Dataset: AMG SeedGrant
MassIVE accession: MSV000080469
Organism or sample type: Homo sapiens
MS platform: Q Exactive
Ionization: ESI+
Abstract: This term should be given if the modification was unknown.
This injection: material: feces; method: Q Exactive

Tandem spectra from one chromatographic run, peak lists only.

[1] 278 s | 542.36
[80.0551|2, 87.0446|3, 89.0602|12, 133.0858|10, 177.1119|3, 199.1327|100, 229.1432|6, 243.1589|4, 331.2104|6, 507.3174|8, 542.3546|8]

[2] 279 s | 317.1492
[152.0706|6, 229.1333|55, 243.1486|4, 255.1490|12, 257.1279|33, 271.1437|51, 289.1543|100, 299.1385|92, 317.1494|75]

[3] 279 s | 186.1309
[75.0267|8, 77.0059|2, 79.0216|19, 81.0008|2, 93.0370|25, 95.0162|14, 107.0525|6, 145.1042|17, 163.1147|100, 181.1253|5]

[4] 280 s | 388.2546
[89.0602|68, 133.0859|70, 177.1121|29, 221.1380|5, 239.1502|2, 283.1752|6, 324.2406|3, 327.2008|5, 352.2357|3, 370.2445|8, 371.2270|100, 388.2541|15]

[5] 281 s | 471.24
[87.0447|3, 89.0601|9, 95.0861|3, 107.0860|3, 109.1019|4, 121.0760|3, 133.0860|7, 135.1173|3, 145.1008|5, 147.1171|5, 149.1319|6, 161.1326|6, 163.1486|4, 177.1128|4, 193.1230|3, 201.1639|5, 215.1797|9, 245.1536|4, 255.1745|5, 259.1690|4, 309.2571|59, 319.2418|8, 337.2520|28, 355.2627|100, 373.2754|3, 407.2246|46, 435.2195|7, 453.2298|56, 471.2411|5]

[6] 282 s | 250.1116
[182.0494|76, 194.0493|15, 250.1117|100]

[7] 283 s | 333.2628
[81.0704|14, 93.0707|3, 95.0858|19, 97.1019|5, 107.0861|5, 109.1013|16, 121.1017|7, 123.1170|11, 133.1012|2, 135.1167|9, 137.1330|7, 147.1170|5, 149.1328|2, 161.1328|6, 165.1274|2, 173.1323|2, 179.1433|2, 243.2112|7, 261.2210|25, 273.1513|3, 279.2315|100, 297.2419|26]

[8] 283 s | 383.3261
[81.0705|2, 89.0601|6, 89.1077|2, 95.0861|2, 126.0914|3, 133.0850|3, 216.1224|6, 259.2049|2, 330.2786|30, 347.3052|100, 348.2890|17, 365.3157|87, 383.3260|64]

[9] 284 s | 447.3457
[84.0813|2, 87.0447|4, 89.0602|22, 104.9619|2, 121.0756|5, 125.0962|3, 130.8776|2, 133.0856|20, 149.0235|11, 149.0599|4, 153.8081|2, 177.1125|5, 193.0492|90, 215.1289|4, 237.0755|100, 307.1866|9, 333.3044|2, 385.0907|18, 393.2805|3, 403.1018|10, 411.2882|10, 429.1176|61, 429.3024|20]

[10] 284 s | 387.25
[81.0703|3, 95.0860|4, 119.0856|3, 145.1011|4, 147.1171|6, 159.1169|6, 185.1321|3, 195.1175|6, 197.1327|4, 199.1487|4, 209.1322|5, 211.1481|4, 223.1478|5, 241.1218|3, 243.1378|11, 257.1527|3, 269.1536|6, 287.1460|4, 305.2258|31, 309.1848|6, 315.2107|4, 323.2366|42, 333.2204|20, 341.2471|8, 351.2314|100, 369.2421|67, 387.2512|27]

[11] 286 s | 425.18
[89.0602|3, 91.9726|1, 117.0911|3, 133.0856|3, 143.1065|2, 145.1009|1, 163.1119|5, 175.1327|1, 223.1328|3, 245.1143|1, 283.1526|2, 305.1352|15, 365.1563|36, 425.1767|100]

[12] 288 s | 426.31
[87.0448|2, 89.0603|11, 133.0860|10, 143.1066|100, 144.1098|24, 177.1120|5, 215.1286|3, 306.1389|8, 366.1582|14, 381.2471|16, 385.0893|10, 426.3059|52]

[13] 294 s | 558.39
[87.0446|4, 89.0602|20, 133.0858|19, 143.1066|100, 144.1100|12, 177.1119|8, 187.1330|2, 215.1276|4, 221.1393|2, 275.1861|3, 504.3028|2, 513.3275|10, 558.3850|54]

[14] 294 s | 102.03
[79.0184|100, 88.0236|57, 97.0289|5]

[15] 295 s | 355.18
[105.0706|3, 117.0701|4, 129.0703|2, 131.0856|5, 133.1012|9, 142.0780|2, 145.1009|2, 157.1012|3, 159.1167|3, 175.1116|28, 235.1326|100, 295.1558|5]

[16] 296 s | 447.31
[81.0703|9, 89.0602|4, 93.0702|5, 95.0860|10, 107.0857|3, 109.1015|17, 119.0857|4, 121.1016|3, 125.0960|5, 133.0855|3, 133.1014|3, 139.1115|4, 157.1221|12, 161.1323|3, 175.1480|6, 227.1427|4, 233.1538|4, 245.1535|12, 249.1638|3, 255.1739|10, 267.1743|9, 269.1904|3, 271.1690|24, 273.1848|16, 283.1697|3, 285.1844|18, 295.2066|3, 329.2120|3, 337.2162|3, 355.2280|8, 375.2675|13, 393.2784|42, 399.2905|6, 411.2890|82, 429.2998|87, 447.3101|100]

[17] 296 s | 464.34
[81.0704|4, 89.0604|4, 95.0860|3, 107.0860|2, 109.1014|6, 133.0858|4, 157.1220|2, 175.1479|2, 189.1639|3, 245.1533|5, 255.1740|3, 271.1687|6, 273.1851|6, 285.1841|5, 355.2262|6, 375.2689|3, 393.2785|17, 411.2890|52, 429.2996|52, 447.3099|100, 464.3401|8]

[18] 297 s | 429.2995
[81.0705|14, 89.0604|5, 93.0702|6, 95.0859|10, 107.0859|7, 109.0651|5, 109.1014|20, 121.1017|2, 133.0860|4, 133.1011|4, 135.1170|2, 139.1113|2, 147.1166|4, 175.1481|8, 189.1634|2, 197.1323|2, 215.1430|2, 227.1425|8, 233.1528|6, 245.1532|24, 253.1584|5, 255.1746|11, 267.1739|7, 271.1688|19, 273.1845|22, 283.1692|2, 285.1848|10, 313.2157|5, 329.2108|2, 355.2265|7, 375.2660|12, 393.2787|45, 411.2890|100, 429.3004|47]

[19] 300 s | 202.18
[156.1745|9, 174.1851|100, 184.1695|36, 202.1800|88]

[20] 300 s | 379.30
[81.0701|2, 89.0597|3, 109.1012|2, 133.0862|3, 147.0799|2, 163.0744|2, 175.0746|2, 227.1787|3, 245.1902|6, 255.1735|3, 273.1842|7, 290.2104|6, 344.2581|26, 361.2845|100, 379.2952|70]

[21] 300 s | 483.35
[89.0600|8, 99.0808|5, 101.0965|2, 115.0757|11, 117.0912|100, 133.0860|8, 143.1066|5, 175.1328|53, 228.1672|2, 233.1748|20, 251.1850|4, 291.2158|4, 309.2270|2, 447.3456|4, 483.3516|9]

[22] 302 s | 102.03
[79.0184|100, 88.0236|63, 97.0294|3]

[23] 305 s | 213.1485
[79.0551|4, 81.0704|10, 83.0861|11, 93.0703|19, 95.0859|100, 97.0651|13, 107.0858|23, 109.1014|13, 135.1168|59, 153.1273|40]

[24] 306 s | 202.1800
[156.1747|5, 174.1852|100, 184.1695|36, 202.1800|43]

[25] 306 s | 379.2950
[81.0703|3, 89.0604|13, 95.0859|3, 109.1011|3, 120.0808|3, 122.1049|2, 133.0857|9, 151.0757|2, 166.0863|7, 177.1116|3, 182.1257|7, 245.1904|6, 273.1841|7, 290.2102|6, 307.1519|3, 319.1508|10, 344.2583|20, 361.2846|100, 379.2953|100]

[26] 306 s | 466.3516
[81.0705|5, 89.0601|8, 109.1016|15, 133.0860|7, 143.1068|4, 171.1380|4, 229.1584|10, 251.1801|4, 269.1889|3, 313.2162|5, 377.2832|13, 395.2942|40, 413.3046|67, 431.3154|47, 449.3260|100, 466.3537|12]

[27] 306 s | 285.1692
[79.0550|8, 81.0705|12, 83.0497|2, 91.0550|6, 93.0702|15, 95.0859|10, 105.0702|27, 107.0858|66, 109.0654|7, 109.1017|6, 111.0808|3, 119.0862|7, 121.1013|16, 123.0805|17, 123.1172|14, 147.1167|66, 156.0114|27, 165.1273|100, 183.1013|3, 183.1379|7, 225.1483|95, 238.1105|2, 239.1183|2, 253.1449|7]

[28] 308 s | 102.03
[79.0184|100, 88.0236|70, 97.0289|4]

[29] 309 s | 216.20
[87.0446|7, 156.1746|11, 174.1851|100, 198.1850|14]

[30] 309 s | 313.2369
[81.0705|5, 83.0858|4, 85.0653|43, 93.0704|4, 95.0860|10, 97.1015|4, 99.0807|12, 105.0703|2, 107.0857|5, 109.1012|7, 119.0857|5, 121.1012|4, 125.0964|2, 127.1116|2, 133.1013|9, 135.1168|6, 141.1273|14, 147.1165|8, 149.1322|2, 151.1117|3, 161.1322|7, 163.1118|5, 169.1221|13, 175.1109|8, 175.1473|7, 179.1430|2, 189.1124|7, 193.1224|9, 193.1588|7, 211.1326|4, 253.1421|2, 259.2052|5, 277.2158|46, 295.2262|100, 313.2393|7]

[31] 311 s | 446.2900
[76.0398|3, 89.0601|2, 103.0396|1, 133.0858|2, 145.1010|4, 147.1167|7, 161.1324|1, 165.1272|2, 307.2416|4, 325.2519|43, 335.2369|7, 353.2468|14, 371.2576|36, 428.2809|6, 429.2332|2, 446.2897|100]

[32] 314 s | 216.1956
[81.0707|15, 82.0742|3, 85.1017|5, 95.0858|22, 96.0894|5, 104.9020|3, 105.0988|3, 142.8513|3, 155.1433|19, 156.1753|4, 160.0226|3, 162.1360|4, 174.1850|64, 198.1854|26, 199.1688|67, 216.1957|100]

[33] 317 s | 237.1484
[79.0547|3, 81.0705|3, 91.0546|4, 93.0703|8, 95.0495|3, 105.0702|5, 107.0857|8, 109.0649|3, 117.0698|4, 119.0855|11, 121.0651|7, 121.1009|3, 123.0806|2, 131.0854|8, 133.1013|7, 135.0804|7, 135.1168|19, 149.0959|2, 149.1324|3, 159.1167|16, 177.1272|100, 195.1376|3, 237.1478|36]

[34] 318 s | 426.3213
[87.0445|9, 89.0603|12, 101.0601|8, 133.0856|12, 157.1218|3, 171.1378|8, 177.1123|6, 213.1648|3, 225.1861|2, 232.1608|4, 245.1536|3, 337.2503|2, 355.2628|100, 373.2734|72, 426.3218|12]

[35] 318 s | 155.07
[81.0341|3, 90.9480|4, 95.0495|100, 96.0574|3, 97.0651|10, 112.0521|4, 113.9639|29, 123.0443|4, 125.0597|14, 127.0754|23, 131.9742|13, 155.0701|40]

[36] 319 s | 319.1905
[97.1016|4, 125.0962|7, 137.0962|4, 149.0963|11, 165.0909|100, 177.0909|8, 189.0911|5, 191.1067|3, 203.1064|26, 205.1211|6, 255.1733|5, 259.1319|3, 273.1489|6, 273.1827|7, 283.1688|41, 291.1569|7, 301.1797|74, 301.2110|3, 319.1898|42]

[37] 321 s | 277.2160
[79.0549|3, 81.0704|14, 93.0704|12, 95.0861|11, 107.0860|11, 109.1013|3, 111.0445|10, 121.1014|36, 131.0852|2, 135.1169|24, 137.0596|83, 137.1329|3, 145.1013|2, 147.1169|8, 149.0962|4, 149.1323|8, 151.0759|2, 159.1170|4, 161.0967|3, 161.1326|11, 163.1121|4, 163.1484|3, 167.1070|2, 171.1380|11, 175.1119|4, 177.1276|4, 181.1221|4, 195.1374|3, 203.1792|4, 213.1635|7, 217.1615|8, 231.1746|15, 241.1585|2, 249.1847|9, 259.2049|9, 277.2160|100]

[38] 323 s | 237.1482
[79.0546|12, 81.0704|8, 83.0498|3, 85.0653|3, 91.0547|21, 93.0703|33, 95.0495|58, 95.0859|18, 97.0651|12, 105.0700|17, 107.0857|25, 109.0652|12, 111.0807|10, 117.0700|24, 119.0856|28, 121.0649|32, 121.1015|6, 131.0856|21, 133.1012|35, 135.0804|18, 135.1167|34, 137.0957|2, 149.0961|6, 149.1327|5, 159.1167|55, 177.1272|100, 219.1385|2, 237.1474|37]

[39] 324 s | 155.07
[81.0340|3, 90.9481|4, 95.0495|100, 96.0572|3, 97.0651|10, 112.0521|4, 113.9639|24, 123.0440|4, 125.0598|13, 127.0754|24, 131.9742|13, 155.0701|37]

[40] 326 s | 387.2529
[97.0651|10, 109.0650|7, 119.0858|2, 145.1010|5, 147.1166|4, 177.1272|2, 197.1328|2, 199.1478|4, 209.1321|3, 211.1478|2, 227.1430|3, 293.1892|3, 305.2255|5, 311.1995|2, 323.2365|61, 333.2207|9, 351.2315|28, 369.2419|100, 387.2523|19]
